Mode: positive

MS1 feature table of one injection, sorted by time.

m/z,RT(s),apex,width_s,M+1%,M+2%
519.457,942,1.3e2,22,-,-
410.346,942,1.2e2,18,-,-
512.402,942,1.0e2,3,-,-
490.415,942,1.0e2,4,-,-
491.418,942,1.0e2,6,-,-
612.527,942,7.7e1,4,-,-
650.644,942,7.3e1,15,-,-
415.302,942,6.9e1,22,-,-
527.527,942,6.7e1,9,-,-
429.312,942,5.9e1,5,-,-
500.507,942,5.3e1,13,-,-
581.470,942,4.1e1,3,-,-
567.464,942,3.8e1,4,-,-
679.451,942,3.8e1,3,-,-
338.339,942,1.4e2,9,-,-
539.521,942,1.2e2,5,-,-
443.334,942,9.5e1,15,-,-
555.456,942,7.6e1,8,-,-
626.542,942,6.6e1,3,-,-
384.345,942,6.2e1,11,-,-
628.487,942,5.3e1,3,-,-
313.231,942,3.9e1,4,-,-
614.484,943,1.5e2,7,-,-
563.517,943,1.2e2,7,-,-
615.507,943,1.0e2,4,-,-
658.503,943,9.9e1,5,-,-
554.560,943,9.9e1,8,-,-
671.572,943,5.8e1,4,-,-
486.379,943,5.8e1,13,-,-
149.022,943,5.2e1,47,-,-
431.330,943,4.7e1,5,-,-
533.473,943,1.3e2,9,-,-
582.584,943,6.9e1,3,-,-
607.590,943,6.9e1,6,-,-
349.269,943,5.7e1,5,-,-
354.284,943,5.0e1,4,-,-
337.257,943,3.8e1,4,-,-
633.616,943,3.6e1,4,-,-
467.418,944,1.1e2,8,-,-
656.558,944,9.5e1,4,-,-
581.572,944,7.0e1,8,-,-
407.326,944,5.2e1,3,-,-
509.475,944,1.5e2,11,-,-
542.437,944,1.4e2,41,-,-
554.552,944,1.3e2,5,-,-
531.437,944,1.3e2,4,-,-
452.404,944,1.0e2,7,-,-
575.521,944,9.9e1,4,-,-
589.525,944,9.0e1,4,-,-
662.644,944,6.9e1,14,-,-
597.502,944,6.6e1,2,-,-
575.405,944,5.0e1,6,-,-
327.267,944,3.9e1,5,-,-
568.571,945,9.2e1,16,-,-
351.270,945,7.6e1,13,-,-
659.513,945,7.6e1,11,-,-
450.397,945,7.5e1,9,-,-
439.385,945,7.0e1,4,-,-
703.535,945,5.5e1,8,-,-
514.532,945,4.3e1,9,-,-
494.810,945,4.1e1,3,-,-
174.961,945,3.6e1,8,-,-
499.384,945,7.8e1,5,-,-
365.287,945,6.7e1,3,-,-
419.332,945,6.2e1,5,-,-
469.347,945,5.2e1,5,-,-
658.617,945,4.5e1,6,-,-
291.244,945,4.4e1,7,-,-
580.567,946,1.3e2,23,-,-
604.570,946,1.2e2,6,-,-
558.487,946,1.1e2,15,-,-
579.566,946,7.6e1,4,-,-
568.454,946,7.0e1,4,-,-
539.415,946,6.2e1,7,-,-
149.950,946,6.1e1,10,-,-
674.644,946,6.0e1,14,-,-
385.336,946,3.6e1,5,-,-
563.524,946,1.3e2,4,-,-
530.457,946,1.0e2,5,-,-
463.392,946,9.7e1,4,-,-
433.343,946,9.4e1,15,-,-
357.259,946,8.4e1,13,-,-
273.161,946,5.8e1,5,-,-
664.660,946,5.2e1,4,-,-
371.260,946,5.1e1,5,-,-
602.553,947,1.2e2,13,-,-
511.379,947,6.6e1,4,-,-
412.368,947,4.9e1,5,-,-
663.474,947,4.7e1,8,-,-
569.566,947,4.2e1,6,-,-
428.411,947,3.9e1,7,-,-
547.488,947,1.4e2,15,-,-
489.394,947,1.3e2,3,-,-
466.417,947,1.3e2,7,-,-
586.522,947,1.2e2,4,-,-
449.373,947,1.0e2,4,-,-
636.626,947,8.8e1,19,-,-
672.519,947,6.9e1,5,-,-
624.637,947,6.6e1,10,-,-
513.518,947,6.3e1,3,-,-
